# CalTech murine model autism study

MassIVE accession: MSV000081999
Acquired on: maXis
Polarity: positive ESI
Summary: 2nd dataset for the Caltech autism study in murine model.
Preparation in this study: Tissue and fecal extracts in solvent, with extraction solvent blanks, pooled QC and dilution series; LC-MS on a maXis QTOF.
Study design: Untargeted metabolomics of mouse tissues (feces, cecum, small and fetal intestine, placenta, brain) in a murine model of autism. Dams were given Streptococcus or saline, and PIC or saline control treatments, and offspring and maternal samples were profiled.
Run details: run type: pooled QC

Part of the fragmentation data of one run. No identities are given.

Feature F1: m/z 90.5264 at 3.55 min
88.023 100
87.006 22
79.016 19
86.922 12
82.995 7
87.957 4

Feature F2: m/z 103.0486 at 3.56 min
88.023 100
97.028 43
79.018 33
88.054 4
85.031 3
97.132 2
88.121 2

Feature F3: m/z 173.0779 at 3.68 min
173.079 100
150.015 24
159.012 17
131.976 15
90.903 15
149.941 14
131.843 13
156.981 11
122.017 11
133.923 10

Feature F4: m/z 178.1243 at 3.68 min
178.123 100
162.045 13
136.087 11
156.003 9
131.001 8
134.014 8
101.003 6
163.115 4

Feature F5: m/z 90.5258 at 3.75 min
88.024 100
79.017 44
87.007 15
77.998 13
75.010 11

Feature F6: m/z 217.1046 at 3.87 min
217.105 100
151.940 10
177.014 10
159.010 7
194.973 7
195.018 6
186.045 6
176.980 5
174.070 5
193.121 5

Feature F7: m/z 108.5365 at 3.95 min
86.006 100
95.011 65
74.969 22

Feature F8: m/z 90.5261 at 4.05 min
88.022 100
87.003 56
87.503 21
79.018 17
85.519 16
76.192 7

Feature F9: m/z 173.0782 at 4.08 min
173.078 100
149.938 26
131.931 23
150.013 13
133.931 9
98.998 9
140.039 7
148.974 7
130.062 6
132.002 6

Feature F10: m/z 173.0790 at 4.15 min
173.078 100
150.013 33
149.941 29
90.903 17
130.063 10
132.004 9
148.978 8
131.929 6

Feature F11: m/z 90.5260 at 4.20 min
88.023 100
79.017 17
82.996 11

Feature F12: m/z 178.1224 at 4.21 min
178.120 100
119.048 16
131.002 11
136.928 11
74.932 10
173.125 8
140.997 5

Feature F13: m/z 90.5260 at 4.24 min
88.023 100
79.019 64
87.005 23
80.021 16
77.998 11

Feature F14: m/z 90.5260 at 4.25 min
88.023 100
79.017 21
87.003 20
88.005 13

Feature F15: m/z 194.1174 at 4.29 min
194.120 100
152.933 12
153.073 12
174.993 11
89.056 10
135.045 10
167.072 10
180.994 10
121.064 9
187.917 8

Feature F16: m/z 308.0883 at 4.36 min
285.074 100
286.074 21
274.950 19
308.089 17
267.052 17
303.081 17
305.085 16
256.936 13
189.033 12
210.979 12

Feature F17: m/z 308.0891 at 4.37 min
285.073 100
308.086 25
256.933 18
303.090 14
184.990 12
80.021 11
286.095 11
228.005 11
75.025 10
150.957 10

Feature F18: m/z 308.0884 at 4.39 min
285.073 100
308.086 29
303.081 27
267.063 21
286.070 17
285.038 11
287.079 9
269.979 9
283.133 8
145.030 8

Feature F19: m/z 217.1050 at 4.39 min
217.105 100
157.970 10
194.982 10
211.020 10
133.925 9
151.941 9
159.006 8
212.996 8
139.985 8
176.939 7

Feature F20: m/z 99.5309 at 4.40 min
87.003 100
96.009 58
79.019 48
88.005 20

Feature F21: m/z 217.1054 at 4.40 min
217.106 100
177.015 11
185.038 10
123.039 9
176.971 8
158.995 8
153.977 8
195.992 7
195.016 6
134.887 6

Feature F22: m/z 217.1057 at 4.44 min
217.103 100
133.931 20
176.033 16
212.995 16
157.016 14
162.087 14
194.982 11
148.977 11
196.114 11
126.985 10

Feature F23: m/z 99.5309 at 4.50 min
87.005 100
99.531 36
96.165 32
87.506 27
96.513 27

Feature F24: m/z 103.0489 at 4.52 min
88.023 100
79.019 50
97.028 34
100.035 10
91.027 9
75.012 6
81.030 4
97.005 4
78.971 4
98.026 3

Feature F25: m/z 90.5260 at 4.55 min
88.023 100
88.524 32
79.018 25
87.002 25

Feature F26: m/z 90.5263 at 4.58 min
88.023 100
87.003 28
79.016 15
79.089 4

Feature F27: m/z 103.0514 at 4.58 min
88.023 100
97.028 87
79.018 81
100.032 13
88.060 9
91.026 9
85.063 5
99.016 3

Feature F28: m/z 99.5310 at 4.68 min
87.003 100
96.010 36
76.999 23
82.066 17

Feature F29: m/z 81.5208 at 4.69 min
76.515 100
79.021 96
76.466 26

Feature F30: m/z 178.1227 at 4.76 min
178.124 100
153.933 11
119.013 9
123.080 9
162.095 7
119.050 7

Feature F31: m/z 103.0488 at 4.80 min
88.023 100
97.029 54
79.016 49
96.998 3
89.022 3
101.041 3
103.051 2
100.032 2

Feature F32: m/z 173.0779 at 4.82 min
173.078 100
167.952 44
150.016 36
161.063 23
151.938 14
161.995 14
86.097 12
162.998 9
149.995 9
125.984 8

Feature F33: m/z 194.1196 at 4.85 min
135.044 100
159.016 56
170.940 54
176.127 47
112.992 42
105.981 41
114.923 41
149.938 34
176.077 31
175.999 24

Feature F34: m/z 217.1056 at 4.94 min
217.106 100
133.927 16
213.004 15
177.020 12
190.955 12
140.993 9
170.985 8
79.020 7
137.055 7
193.952 7

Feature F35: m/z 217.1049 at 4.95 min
217.104 100
177.019 16
174.955 13
133.925 11
187.995 9
109.108 7
141.991 7
193.004 7
212.902 7
192.961 7

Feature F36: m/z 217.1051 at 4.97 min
217.104 100
131.009 12
177.018 12
201.066 11
178.002 10
134.011 7
133.963 6
134.889 6
135.009 5
118.033 4

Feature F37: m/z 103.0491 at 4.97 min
88.022 100
97.028 52
79.017 47
103.050 7
99.024 5
100.031 5
90.018 4
80.014 4
78.939 3
99.884 2

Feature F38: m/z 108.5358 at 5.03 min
98.513 100
97.515 42
87.003 17
99.157 6

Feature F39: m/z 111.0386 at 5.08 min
87.003 100
96.008 46
99.013 37
77.998 30
88.024 20
78.998 17
111.040 16
105.012 15
98.023 14
107.014 14

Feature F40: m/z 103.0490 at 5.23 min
88.024 100
97.027 54
79.018 29
100.032 7
88.002 6
92.022 5
82.004 5
98.027 4
79.056 4
97.111 3

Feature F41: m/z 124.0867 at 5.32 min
124.085 100
113.045 12
110.036 9
113.962 9
90.018 6
100.991 6

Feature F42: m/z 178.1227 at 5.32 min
178.125 100
119.050 18
84.958 11
159.997 10
154.934 8
169.992 7
155.930 6
132.957 5

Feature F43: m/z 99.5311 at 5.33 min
77.997 100
79.017 94
87.004 94
88.005 94

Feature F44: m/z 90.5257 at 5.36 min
88.021 100
79.018 64
87.003 59
82.995 16

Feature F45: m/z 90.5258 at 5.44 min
88.023 100
87.003 20
82.888 13
79.020 12

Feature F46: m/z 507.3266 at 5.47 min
507.326 100
282.142 10
355.401 9
382.942 8
155.066 8
394.898 7
417.136 7
262.880 7
462.850 7
345.146 7

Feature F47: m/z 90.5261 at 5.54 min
88.024 100
87.004 24
78.000 15

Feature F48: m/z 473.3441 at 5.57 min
473.344 100
373.037 11
419.730 10
426.818 8
356.887 7
305.158 7
470.893 7
223.097 6
228.106 6
356.819 6

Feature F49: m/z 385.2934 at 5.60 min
385.291 100
125.135 14
303.340 14
234.038 11
315.880 11
267.966 10
285.895 10
142.032 9
176.977 9
194.908 9

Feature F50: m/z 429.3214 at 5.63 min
429.320 100
80.948 21
196.982 13
362.846 10
312.761 9
162.997 9
371.162 9
386.894 8
384.228 8
427.295 8

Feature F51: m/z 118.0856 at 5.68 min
118.086 100
79.014 6

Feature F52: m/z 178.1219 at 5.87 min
178.120 100
119.052 18
140.996 15
161.000 14
141.999 11
117.058 10
84.958 9
153.936 7

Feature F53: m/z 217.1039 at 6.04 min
217.107 100
140.996 11
135.972 10
184.168 8
135.089 7
175.953 7
195.943 6
176.955 6
151.964 5
177.968 5

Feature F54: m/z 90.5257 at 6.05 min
88.023 100
79.018 65
87.005 22

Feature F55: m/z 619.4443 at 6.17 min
619.439 100
125.130 5
403.129 5
238.163 5
572.423 5
174.883 4
422.819 4
492.989 4
437.340 4
250.795 3

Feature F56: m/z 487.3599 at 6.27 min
487.359 100
449.027 6
484.397 5
268.876 4
428.078 4
452.983 3
217.086 3
421.906 3
307.986 3
438.763 3

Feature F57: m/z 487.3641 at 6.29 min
487.363 100
463.980 14
133.101 11
364.975 10
449.900 9
409.723 9
162.976 8
298.243 8
367.761 8
456.465 8

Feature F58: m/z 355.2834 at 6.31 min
355.279 100
344.878 18
331.302 16
269.203 15
247.995 13
95.016 12
276.079 11
277.945 11
332.841 11
333.309 11

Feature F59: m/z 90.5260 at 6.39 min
88.024 100
86.765 13
79.018 10
76.514 10
78.501 9
79.536 4

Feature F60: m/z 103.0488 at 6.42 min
88.023 100
97.029 67
79.017 28
92.998 7
103.048 7
75.010 5
100.014 3
101.055 2

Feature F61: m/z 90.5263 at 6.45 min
88.023 100
79.019 23
88.008 20
87.003 15

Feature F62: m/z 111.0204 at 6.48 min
96.008 100
87.003 79
97.009 32
88.026 31
100.013 21
99.012 19
82.996 16
105.013 13
109.030 12
78.000 11

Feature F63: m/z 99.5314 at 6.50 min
87.006 100
95.991 94
98.009 82
96.176 39

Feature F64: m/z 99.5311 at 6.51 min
96.007 100
98.008 51
87.003 21

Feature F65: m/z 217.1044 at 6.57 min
217.103 100
184.993 14
149.014 12
204.033 12
151.939 11
133.969 10
194.025 9
159.008 9
170.019 8
158.071 8

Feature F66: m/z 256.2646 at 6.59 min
256.266 100
212.994 22
194.988 14
196.976 8
95.079 8
152.946 8
137.962 8
194.902 7
247.087 7

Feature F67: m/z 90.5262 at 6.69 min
88.023 100
79.018 40
86.973 11
87.003 9

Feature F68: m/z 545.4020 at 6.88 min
545.402 100
376.924 5
201.011 5
314.790 4
250.833 4
242.867 3
270.969 3
203.818 3
263.914 3
287.911 3

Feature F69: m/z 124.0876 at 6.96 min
124.087 100
116.973 5

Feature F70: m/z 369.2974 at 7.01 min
369.300 100
128.956 14
346.863 11
284.929 10
303.914 10
242.254 8
306.960 8
329.987 7
367.249 6
309.129 5

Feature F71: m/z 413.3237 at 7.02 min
413.325 100
411.296 24
327.741 15
331.214 12
310.989 11
388.254 10
355.191 10
238.990 9
374.906 9
212.995 8

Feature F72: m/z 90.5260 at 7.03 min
88.023 100
79.016 16
88.006 13
82.996 11

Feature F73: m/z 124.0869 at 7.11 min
124.087 100
115.958 4

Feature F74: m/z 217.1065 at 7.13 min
217.106 100
133.926 18
135.925 12
174.958 11
166.946 11
134.070 10
151.934 9
157.026 8
154.933 7
192.958 7

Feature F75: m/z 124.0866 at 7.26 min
124.087 100
80.051 10

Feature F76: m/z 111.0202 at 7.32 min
87.004 100
97.009 92
96.009 60
106.016 55
99.012 51
88.002 28
109.017 23
95.993 18
100.012 17
100.034 16

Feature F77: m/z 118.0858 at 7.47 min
118.086 100
106.523 12

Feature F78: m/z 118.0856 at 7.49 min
118.086 100
94.944 12

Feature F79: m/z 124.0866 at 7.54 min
124.085 100
107.055 5
116.970 4

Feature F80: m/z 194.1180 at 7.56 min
194.120 100
135.042 25
137.980 8
136.045 8
159.008 7
101.056 7
87.043 6
170.943 6
89.048 5
151.966 5

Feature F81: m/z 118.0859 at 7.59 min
118.085 100
76.926 7

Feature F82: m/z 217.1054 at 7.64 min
217.105 100
80.946 16
90.977 11
135.926 9
177.015 8
174.959 8
200.111 8
110.101 7
114.929 7
161.108 7

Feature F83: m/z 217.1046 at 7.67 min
217.105 100
135.925 11
212.993 9
199.951 9
176.950 8
194.994 8
151.905 6

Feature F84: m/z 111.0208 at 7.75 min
87.004 100
97.010 79
96.008 56
109.017 48
106.015 48
88.022 38
79.016 29
100.010 25
88.006 22
77.997 17

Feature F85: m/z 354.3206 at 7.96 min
354.318 100
331.302 71
117.075 21
313.293 21
334.126 15
75.026 15
131.088 13
149.102 12
184.070 12
306.819 11

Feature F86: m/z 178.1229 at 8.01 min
178.124 100
119.050 21
175.958 21
116.001 14
159.013 14
130.998 10
171.945 10
91.055 8
153.939 6

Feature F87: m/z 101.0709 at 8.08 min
101.072 100
79.018 22
97.027 21
88.022 20
96.988 14

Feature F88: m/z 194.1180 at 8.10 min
194.119 100
135.042 38
171.948 19
169.951 13
116.965 13
169.984 12
176.070 11
136.054 10
166.999 8
152.928 7

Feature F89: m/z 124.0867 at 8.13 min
124.088 100
74.925 8
99.945 6
88.017 6
116.972 5
109.088 3

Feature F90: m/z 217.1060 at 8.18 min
217.104 100
174.960 24
80.947 19
208.146 12
215.257 7
208.992 7
116.969 6
176.943 6
194.982 6
194.969 5

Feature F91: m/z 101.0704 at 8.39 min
101.069 100
98.007 7
97.028 6
84.038 6
88.022 5
98.107 2

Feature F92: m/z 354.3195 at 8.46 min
331.302 100
332.304 24
313.298 20
333.295 13
170.028 13
131.089 11
161.048 11
315.808 11
284.107 11
331.193 11

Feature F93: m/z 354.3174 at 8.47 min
331.303 100
354.318 63
332.301 26
330.904 14
82.944 13
244.075 12
135.088 11
75.025 11
313.290 10
248.085 9

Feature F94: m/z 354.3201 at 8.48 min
354.322 100
331.304 70
313.287 12
332.298 12
126.134 11
349.306 11
95.014 10
77.004 9
215.092 9
316.095 9

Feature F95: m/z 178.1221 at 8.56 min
178.124 100
119.045 21
91.055 17
141.001 10
129.072 10
159.009 9
121.060 6
154.939 6
155.937 5

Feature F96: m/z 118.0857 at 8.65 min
118.084 100
97.015 9

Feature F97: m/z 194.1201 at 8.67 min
194.116 100
135.045 34
107.048 11
191.129 11
107.964 11
153.079 7
170.916 6
171.840 6
127.071 4
153.145 4

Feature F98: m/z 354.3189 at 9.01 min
331.302 100
354.314 62
332.311 20
77.006 17
80.946 17
313.299 17
135.086 12
333.305 12
257.069 11
312.132 10

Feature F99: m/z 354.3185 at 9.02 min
354.319 100
331.303 76
332.308 25
313.290 20
333.301 19
147.083 16
331.264 15
95.016 14
216.923 14
244.086 11

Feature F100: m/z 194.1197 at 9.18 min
194.118 100
181.987 22
137.964 7
135.042 6
82.932 5

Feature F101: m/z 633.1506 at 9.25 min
633.151 100
374.105 12
371.102 11
416.747 10
567.240 7
227.046 7
614.121 7
329.247 6
356.088 6
188.028 6

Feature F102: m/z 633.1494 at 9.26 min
633.152 100
369.401 6
341.819 5
491.007 5
163.009 5
267.994 5
375.770 5
556.780 5
236.910 5
291.964 5

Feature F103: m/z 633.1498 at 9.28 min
633.150 100
184.888 9
568.553 8
361.010 8
287.009 6
482.790 6
598.863 6
244.904 6
357.068 6
592.797 6

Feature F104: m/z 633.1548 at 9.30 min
633.148 100
184.888 16
299.121 10
609.781 10
281.992 8
420.107 8
498.891 8
462.845 7
396.741 7
418.690 7

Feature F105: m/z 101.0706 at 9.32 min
101.071 100
98.005 2

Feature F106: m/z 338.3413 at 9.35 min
338.338 100
282.285 14
244.841 13
264.159 13
213.859 12
82.944 12
96.922 12
281.108 12
321.329 12
121.065 11

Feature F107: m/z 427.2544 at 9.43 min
427.255 100
210.994 13
214.987 11
265.080 11
198.987 11
226.960 10
355.801 9
381.783 9
90.979 8
232.977 8

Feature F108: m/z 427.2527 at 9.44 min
427.251 100
197.011 30
237.041 24
179.000 23
194.995 21
279.090 21
256.827 16
265.065 13
233.904 13
210.985 12

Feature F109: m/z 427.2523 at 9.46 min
427.249 100
180.979 32
267.772 22
179.001 20
197.010 19
213.011 16
383.806 13
230.002 11
141.170 11
194.988 10

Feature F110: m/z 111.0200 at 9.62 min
88.004 100
97.011 83
106.015 79
100.013 67
78.999 16
109.013 15
89.003 14
97.998 14
79.018 13
108.003 13

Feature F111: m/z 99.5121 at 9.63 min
88.005 100
97.007 51
92.947 34

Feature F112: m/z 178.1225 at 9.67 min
178.125 100
119.049 16
136.085 11
136.923 11
119.030 10
153.937 10
137.108 10
155.927 10
96.079 9
116.922 5

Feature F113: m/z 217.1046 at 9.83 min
217.104 100
80.943 15
197.081 7
135.927 5
192.969 4

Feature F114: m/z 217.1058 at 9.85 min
217.106 100
151.943 16
174.957 12
194.960 10
80.948 8
175.098 8
192.971 7
90.979 6
195.958 4

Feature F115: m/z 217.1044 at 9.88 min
217.106 100
176.955 14
133.913 13
132.041 12
135.924 11
155.012 10
200.876 8
151.937 8
80.950 6
90.977 4

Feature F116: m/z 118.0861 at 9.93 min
118.087 100
94.942 6

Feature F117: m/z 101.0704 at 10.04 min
101.070 100
88.023 4

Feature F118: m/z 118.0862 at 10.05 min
118.085 100
105.948 8
